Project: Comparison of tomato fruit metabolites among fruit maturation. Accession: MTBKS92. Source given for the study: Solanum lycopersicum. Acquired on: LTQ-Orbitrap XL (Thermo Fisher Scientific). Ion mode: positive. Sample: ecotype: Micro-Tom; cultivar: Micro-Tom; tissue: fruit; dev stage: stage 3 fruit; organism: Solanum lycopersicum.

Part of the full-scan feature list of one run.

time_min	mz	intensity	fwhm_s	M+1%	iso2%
24.91	1018.965	8.9e4	13	75	-
24.91	1176.961	8.3e4	12	109	-
24.91	1094.036	8.3e4	7	-	-
24.91	1175.806	7.6e4	12	-	-
24.91	1277.710	5.8e4	9	-	-
24.91	1387.767	5.7e4	14	-	-
24.91	1093.107	5.1e4	17	-	-
24.91	1094.322	4.5e4	15	-	-
24.93	1017.763	3.8e5	10	18	-
24.93	1090.389	3.6e5	12	15	-
24.93	954.091	3.4e5	9	-	-
24.93	954.341	3.2e5	9	-	-
24.93	1174.265	3.1e5	9	-	-
24.93	954.153	2.9e5	9	16	-
24.93	954.404	2.6e5	7	9	-
24.93	1090.174	2.5e5	10	94	-
24.93	588.265	2.2e5	10	28	-
24.93	1174.188	2.0e5	11	-	-
24.93	898.027	1.9e5	7	-	-
24.93	898.145	1.7e5	7	-	-
24.93	1174.033	1.6e5	12	-	-
24.93	898.086	1.4e5	6	-	-
24.93	1177.037	1.3e5	6	44	-
24.93	1018.098	1.2e5	12	43	-
24.93	953.966	1.2e5	9	134	-
24.93	1173.878	1.1e5	11	-	-
24.93	1273.371	1.1e5	13	-	-
24.93	1271.619	8.5e4	12	281	-
24.93	1095.110	8.4e4	9	-	-
24.93	1176.651	8.3e4	7	-	-
24.93	1274.789	8.1e4	8	-	-
24.93	1175.883	7.8e4	14	88	-
24.93	1273.539	7.7e4	8	-	-
24.93	1387.403	6.6e4	4	-	-
24.93	1173.803	6.1e4	7	-	-
24.93	1020.234	5.8e4	11	-	-
24.93	1178.422	5.5e4	16	-	-
24.93	1390.861	5.3e4	10	-	-
24.93	1277.961	5.2e4	10	-	-
24.93	1273.705	4.8e4	14	-	-
24.95	1017.696	3.8e5	9	13	-
24.95	1090.532	3.7e5	11	23	-
24.95	607.320	3.3e5	17	57	-
24.95	1017.630	3.3e5	9	-	-
24.95	954.216	3.1e5	9	-	-
24.95	954.279	2.9e5	11	17	-
24.95	1090.246	2.4e5	14	-	-
24.95	1017.563	2.3e5	9	139	-
24.95	1174.342	2.1e5	11	57	-
24.95	1174.110	1.8e5	11	-	-
24.95	898.322	1.7e5	6	-	-
24.95	1018.031	1.7e5	12	58	23
24.95	898.263	1.5e5	7	-	-
24.95	1090.747	1.5e5	7	61	36
24.95	1091.677	1.5e5	10	52	-
24.95	1175.575	1.4e5	9	67	-
24.95	1017.496	1.3e5	9	236	-
24.95	1017.429	1.3e5	8	-	-
24.95	1272.120	1.3e5	9	-	-
24.95	954.029	1.3e5	11	69	-
24.95	898.204	1.1e5	9	-	-
24.95	1271.870	1.1e5	9	-	-
24.95	1174.495	1.1e5	12	89	-
24.95	1173.957	1.1e5	14	-	-
24.95	899.464	1.1e5	11	64	-
24.95	1090.819	1.0e5	9	66	63
24.95	1272.204	9.6e4	11	-	-
24.95	1273.289	9.5e4	14	-	-
24.95	1273.456	9.4e4	10	-	-
24.95	1090.102	8.8e4	9	-	-
24.95	1174.574	8.1e4	14	-	-
24.95	1020.167	7.4e4	6	-	-
24.95	1276.209	7.4e4	11	-	-
24.95	1387.493	7.4e4	8	-	-
24.95	954.593	7.1e4	9	-	-
24.95	1276.293	7.0e4	14	-	-
24.95	1274.874	6.1e4	19	-	-
24.95	1094.110	5.9e4	12	-	-
24.95	1389.224	5.5e4	9	-	-
24.95	1279.045	5.5e4	9	-	-
24.95	1093.035	5.5e4	9	-	-
24.95	1176.731	5.4e4	11	-	-
24.95	413.305	5.4e4	11	-	-
24.95	1174.651	5.4e4	16	-	-
24.95	1389.042	5.0e4	10	-	-
24.95	1094.533	4.8e4	12	-	-
24.95	1276.122	4.5e4	11	117	-
24.95	1277.877	4.3e4	11	-	-
24.98	1090.460	3.3e5	11	28	-
24.98	1017.964	2.6e5	10	-	-
24.98	1096.555	1.6e5	9	53	-
24.98	1271.785	1.2e5	11	-	-
24.98	1176.805	9.6e4	10	29	-
24.98	1092.965	8.9e4	9	54	-
24.98	1389.132	8.3e4	9	-	-
24.98	1091.891	8.0e4	9	85	72
24.98	1271.701	7.6e4	10	194	-
24.98	1179.580	6.9e4	10	-	-
24.98	575.358	6.1e4	10	-	-
24.98	1018.899	6.0e4	15	-	-
24.98	1273.622	5.8e4	16	91	-
24.98	1090.962	5.4e4	8	177	-
24.98	1177.116	5.1e4	17	83	-
24.98	1387.584	4.9e4	10	-	-
24.98	1211.606	4.8e4	10	-	-
24.98	1390.772	4.7e4	9	-	-
24.98	1018.832	4.7e4	11	126	-
25.00	1090.317	2.8e5	12	-	-
25.00	1175.652	8.7e4	11	-	-
25.00	536.252	8.0e4	16	-	-
25.00	1274.706	8.0e4	8	-	-
25.00	666.421	7.9e4	11	-	-
25.00	1275.209	4.9e4	9	-	-
25.00	1387.858	4.8e4	14	-	-
25.03	898.380	6.2e4	21	-	-
25.03	1196.606	6.0e4	16	45	-
25.03	781.261	5.4e4	16	-	-
25.03	654.255	4.6e4	9	-	-
25.03	1018.298	4.5e4	11	-	-
25.03	831.234	4.2e4	9	-	-
25.07	1099.071	1.9e5	9	-	-
25.07	818.914	1.7e5	283	-	-
25.07	118.171	1.6e5	10	-	-
25.07	559.229	9.9e4	7	-	-
25.07	122.064	9.1e4	9	-	-
25.07	1072.046	9.1e4	7	94	-
25.07	554.252	8.5e4	9	67	-
25.07	560.248	8.3e4	10	55	-
25.07	118.282	7.6e4	10	-	-
25.07	558.725	5.8e4	13	-	-
25.07	1080.560	5.3e4	8	82	-
25.07	122.175	4.5e4	7	-	-
25.10	1083.559	2.1e5	11	57	18
25.10	819.365	7.3e4	11	53	-
25.10	557.763	4.6e4	9	-	-
25.12	562.286	2.2e5	15	59	-
25.12	1106.538	1.8e5	17	61	25
25.12	900.495	1.5e5	11	-	-
25.12	759.453	1.4e5	11	33	-
25.12	597.400	1.2e5	13	41	-
25.12	1241.580	5.2e4	17	-	-
25.12	241.071	4.9e4	15	-	-
25.12	198.870	4.8e4	31	-	-
25.15	592.315	2.3e5	15	20	-
25.15	465.756	1.5e5	10	60	-
25.15	798.464	1.5e5	10	43	-
25.15	451.759	1.5e5	12	43	-
25.15	488.337	1.2e5	17	30	-
25.15	546.783	1.1e5	10	47	-
25.15	121.396	1.1e5	10	-	-
25.15	540.612	9.6e4	57	65	-
25.15	930.506	8.5e4	13	70	-
25.15	399.735	8.0e4	9	35	-
25.15	557.774	7.7e4	10	-	-
25.15	480.762	7.3e4	9	-	-
25.15	1096.066	6.6e4	8	89	-
25.15	989.329	5.1e4	9	-	-
25.15	121.507	5.0e4	9	-	-
25.15	235.185	4.8e4	30	-	-
25.15	384.730	4.6e4	10	-	-
25.17	118.285	6.5e4	10	-	-
25.17	569.312	4.5e4	9	-	-
25.19	532.785	8.8e4	10	50	-
25.19	555.313	4.6e4	7	77	-
25.21	592.816	1.2e5	13	37	-
25.24	565.761	8.5e4	15	69	-
25.24	377.507	4.2e4	12	-	-
25.26	436.754	1.0e5	9	59	-
25.26	431.316	8.9e4	9	-	-
25.26	1181.595	6.6e4	7	70	-
25.26	917.475	5.9e4	8	-	-
25.26	1242.584	4.9e4	15	-	-
25.26	527.798	4.7e4	9	-	-
25.26	540.309	4.6e4	6	-	-
25.26	327.375	4.5e4	15	-	-
25.26	546.278	4.3e4	95	-	-
25.29	748.302	8.0e4	9	49	-
25.29	629.807	4.5e4	13	-	-
25.34	555.260	2.1e5	36	55	-
25.34	567.265	8.9e4	9	59	-
25.34	590.405	5.1e4	12	-	-
25.34	1073.053	5.0e4	14	99	-
25.37	560.237	2.6e5	27	52	-
25.37	1100.079	2.4e5	9	-	-
25.37	415.321	2.2e5	9	35	-
25.37	901.479	2.1e5	9	44	-
25.37	561.256	2.0e5	31	59	-
25.37	559.733	1.7e5	27	-	-
25.37	1064.538	1.4e5	8	68	-
25.37	575.254	1.1e5	29	-	-
25.37	545.256	1.1e5	12	70	-
25.37	568.259	1.1e5	22	57	-
25.37	239.212	5.6e4	16	-	-
25.37	256.082	5.5e4	1153	-	-
25.37	1104.597	4.8e4	23	-	-
25.37	583.742	4.8e4	11	70	-
25.39	122.288	3.4e5	21	-	-
25.39	122.399	2.0e5	16	-	-
25.39	541.791	1.8e5	30	59	-
25.39	122.343	1.4e5	16	-	-
25.39	1082.059	1.1e5	9	-	-
25.39	417.336	8.6e4	21	-	-
25.39	985.614	6.3e4	11	-	-
25.39	464.230	5.0e4	13	61	-
25.42	1083.580	3.6e5	16	-	-
25.42	1065.600	2.4e5	16	53	20
25.42	119.396	2.2e5	14	-	-
25.42	119.341	1.8e5	12	-	-
25.42	119.452	1.4e5	12	-	-
25.42	100.279	1.3e5	11	-	-
25.42	993.035	1.2e5	15	90	-
25.42	1001.549	8.6e4	12	88	-
25.42	1065.629	7.6e4	17	-	-
25.42	1078.531	6.8e4	20	-	-
25.42	920.522	6.7e4	15	-	-
25.42	1227.602	6.6e4	10	-	-
25.42	100.389	6.2e4	15	-	-
25.42	100.391	5.5e4	9	-	-
25.42	1065.307	5.0e4	6	217	-
25.42	452.251	4.9e4	12	-	-
25.42	984.031	4.4e4	13	-	-
25.45	1092.574	3.2e5	12	67	-
25.45	1083.065	1.4e5	14	-	-
25.45	460.272	1.4e5	11	52	-
25.45	266.388	1.4e5	15	20	-
25.45	118.729	8.9e4	11	-	-
25.45	985.022	8.1e4	15	-	-
25.45	266.639	7.8e4	14	-	-
25.45	1066.704	4.2e4	7	-	-
25.47	577.815	6.3e4	8	-	-
25.47	1092.004	5.5e4	19	179	-
25.47	307.991	5.4e4	16	-	-
25.49	1065.455	9.7e4	6	-	-
25.49	1078.028	8.3e4	17	-	-
25.49	577.792	5.3e4	7	-	-
25.51	1092.071	3.0e5	14	71	-
25.51	581.396	2.4e5	19	-	-
25.51	388.175	1.1e5	20	-	-
25.51	327.388	9.8e4	9	-	-
25.51	1065.679	7.2e4	11	-	-
25.51	1065.404	6.8e4	10	-	-
25.51	577.807	6.8e4	12	84	-
25.51	1066.647	6.5e4	12	-	-
25.51	984.519	6.0e4	12	-	-
25.51	1097.533	5.0e4	18	132	-
25.51	562.259	4.3e4	28	-	-
25.51	1066.632	4.2e4	12	-	-
25.53	578.382	3.1e5	12	-	-
25.53	1084.071	1.4e5	15	117	-
25.53	578.453	1.1e5	11	-	-
25.53	295.108	9.8e4	9	-	-
25.53	577.953	8.4e4	13	55	-
25.53	578.020	7.2e4	14	137	-
25.53	472.243	6.5e4	21	-	-
25.53	189.767	6.0e4	18	-	-
25.53	416.334	5.9e4	15	-	-
25.53	223.060	5.6e4	11	-	-
25.53	577.932	5.6e4	9	-	-
25.53	198.108	5.3e4	21	-	-
25.53	290.160	4.2e4	36	-	-
25.55	536.758	3.5e5	22	57	-
25.55	241.071	2.9e5	11	-	-
25.55	289.706	2.6e5	12	44	-
25.55	198.870	1.2e5	7	-	-
25.55	118.675	1.1e5	11	-	-
25.55	327.385	1.0e5	23	-	-
25.55	719.022	9.4e4	10	-	-
25.55	421.134	8.1e4	9	-	-
25.55	969.023	8.0e4	10	113	-
25.55	575.755	7.6e4	10	-	-
25.55	579.361	7.4e4	11	-	-
25.55	189.735	7.4e4	18	-	-
25.55	579.443	7.0e4	15	-	-
25.55	1077.526	6.2e4	17	-	-
25.55	577.983	5.8e4	14	115	-
25.55	358.840	5.7e4	11	-	-
25.55	719.691	5.2e4	7	-	-
25.55	189.701	5.0e4	21	-	-
25.55	1102.552	4.9e4	11	-	-
25.57	710.447	3.7e5	11	38	-
25.57	358.171	2.0e5	12	-	-
25.57	144.601	1.7e5	11	-	-
25.57	118.619	1.3e5	7	-	-
25.57	690.038	1.3e5	6	96	-
25.57	327.393	1.2e5	11	-	-
25.57	1058.565	1.0e5	9	-	-
25.57	189.738	9.9e4	15	-	-
25.57	189.742	9.6e4	14	-	-
25.57	1052.056	9.6e4	9	-	-
25.57	578.030	9.5e4	10	37	-
25.57	258.639	9.4e4	12	-	-
25.57	271.081	9.3e4	10	-	-
25.57	761.468	9.1e4	7	-	-
25.57	189.746	9.1e4	14	-	-
25.57	577.918	9.1e4	7	61	-
25.57	552.762	9.1e4	9	-	-
25.57	189.727	8.8e4	12	-	-
25.57	189.750	8.4e4	14	-	-
25.57	189.731	8.1e4	12	-	-
25.57	577.886	8.0e4	9	-	-
25.57	189.754	7.8e4	12	-	-
25.57	118.731	7.7e4	9	-	-
25.57	189.722	7.5e4	18	-	-
25.57	577.878	7.2e4	6	-	-
25.57	131.574	7.2e4	14	-	-
25.57	189.725	7.0e4	7	-	-
25.57	189.714	7.0e4	14	-	-
25.57	189.760	6.9e4	14	-	-
25.57	885.458	6.9e4	11	-	-
25.57	541.312	6.9e4	16	-	-
25.57	189.711	6.6e4	14	-	-
25.57	569.242	6.5e4	22	-	-
25.57	189.707	6.5e4	16	-	-
25.57	198.110	6.4e4	10	-	-
25.57	277.092	6.1e4	11	-	-
25.57	189.763	6.0e4	14	-	-
25.57	806.480	5.8e4	6	-	-
25.57	1065.947	5.8e4	10	-	-
25.57	189.770	5.7e4	14	-	-
25.57	577.945	5.7e4	11	-	-
25.57	189.774	5.6e4	14	-	-
25.57	1079.033	5.3e4	16	-	-
25.57	978.028	5.3e4	9	122	-
25.57	189.704	5.3e4	16	-	-
25.57	189.777	5.3e4	13	-	-
25.57	680.030	5.2e4	18	-	-
25.57	189.780	5.1e4	14	-	-
25.57	724.680	4.6e4	9	-	-
25.57	189.697	4.4e4	18	-	-
25.59	528.771	3.1e5	16	57	-
25.59	115.174	2.7e5	11	-	-
25.59	540.309	2.4e5	18	60	-
25.59	1085.575	1.4e5	10	63	-
25.59	198.868	1.2e5	11	-	-
25.59	289.092	1.2e5	17	-	-
25.59	355.160	9.2e4	11	-	-
25.59	198.864	9.1e4	11	-	-
25.59	189.739	7.7e4	9	-	-
25.59	599.415	7.7e4	9	-	-
25.59	583.240	7.4e4	14	-	-
25.59	696.048	6.8e4	6	-	-
25.59	474.182	6.7e4	12	-	-
25.59	133.050	6.7e4	11	-	-
25.59	577.772	6.3e4	17	-	-
25.59	189.718	6.2e4	18	-	-
25.59	903.467	5.9e4	15	-	-
25.59	561.240	5.7e4	25	-	-
25.61	1034.519	2.7e5	7	-	-
25.61	578.368	2.0e5	11	24	-
25.61	526.307	1.7e5	9	54	-
25.61	578.437	1.6e5	15	-	-
25.61	539.301	1.4e5	12	62	-
25.61	579.426	1.4e5	11	-	-
25.61	1034.501	1.3e5	6	61	-
25.61	544.236	1.3e5	14	108	-
25.61	539.762	1.2e5	12	78	-
25.61	577.704	1.1e5	5	-	-
25.61	1034.633	8.3e4	12	-	-
25.61	526.260	7.4e4	7	62	-
25.61	719.356	6.9e4	14	-	-
25.61	457.142	6.4e4	12	-	-
25.61	457.166	6.1e4	7	-	-
25.61	577.821	5.5e4	12	-	-
25.61	529.759	5.3e4	11	-	-
25.61	353.180	4.7e4	12	-	-
25.63	327.381	1.2e5	9	-	-
25.63	363.496	1.2e5	15	64	-
25.63	198.866	9.6e4	16	-	-
25.63	358.506	8.7e4	15	-	-
25.63	577.784	6.7e4	15	-	-
25.63	577.761	5.1e4	6	-	-
25.63	436.742	4.6e4	11	-	-
25.65	559.756	1.1e5	14	84	-
25.65	685.306	4.4e4	9	-	-
25.67	526.262	6.5e4	9	-	-
25.67	526.824	5.4e4	12	-	-
25.69	900.495	2.3e5	14	47	-
25.69	576.389	1.1e5	24	37	-
25.69	613.301	7.7e4	9	47	-
25.69	416.335	5.6e4	8	-	-
25.71	578.441	6.1e4	10	-	-
25.71	526.268	4.8e4	8	-	-
25.71	537.762	4.6e4	13	-	-
25.74	327.377	4.2e4	6	-	-
25.76	555.296	2.3e5	12	61	-
25.76	100.391	1.6e5	5	-	-
25.78	636.411	3.9e5	12	38	9
25.78	474.358	6.7e4	11	-	-
25.78	462.750	5.5e4	9	-	-
25.78	235.185	4.8e4	13	-	-
25.80	100.279	3.7e5	11	-	-
25.80	1092.558	1.4e5	9	58	21
25.80	1001.548	1.1e5	9	109	-
25.82	198.873	5.7e4	23	-	-
25.84	901.481	1.1e5	10	-	-
25.87	230.175	9.4e4	13	-	-
25.87	212.164	5.7e4	13	-	-
25.87	873.486	4.2e4	17	-	-
25.89	1032.537	6.4e4	14	58	-
25.92	1070.575	1.4e5	12	51	19
